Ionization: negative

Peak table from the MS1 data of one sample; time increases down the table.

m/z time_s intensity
146.939 37 1.7e1
102.948 40 3.0e1
173.870 40 1.5e1
103.921 40 1.4e1
162.980 40 1.9e1
263.865 40 1.0e1
389.887 42 5.7e1
298.892 42 1.3e1
146.959 43 4.3e1
145.930 43 1.8e1
860.836 43 6.0e1
534.869 43 5.6e1
859.833 43 4.9e1
426.910 43 4.6e1
974.814 43 3.5e1
102.983 43 3.2e1
458.867 43 2.5e1
183.016 43 1.1e1
670.819 43 1.1e1
116.927 43 1.0e1
762.828 44 5.9e1
729.870 44 4.8e1
776.805 44 4.7e1
778.793 44 2.6e1
292.928 44 2.1e1
672.814 44 1.8e1
424.986 48 5.3e1
102.054 53 5.3e1
153.998 53 2.2e1
152.994 53 2.0e1
350.822 53 3.2e1
705.956 53 2.0e1
107.994 54 4.2e1
261.071 54 6.9e1
135.030 55 4.2e1
604.013 55 3.4e1
362.716 55 3.0e1
117.017 55 1.9e1
215.067 55 1.9e1
434.957 55 1.5e1
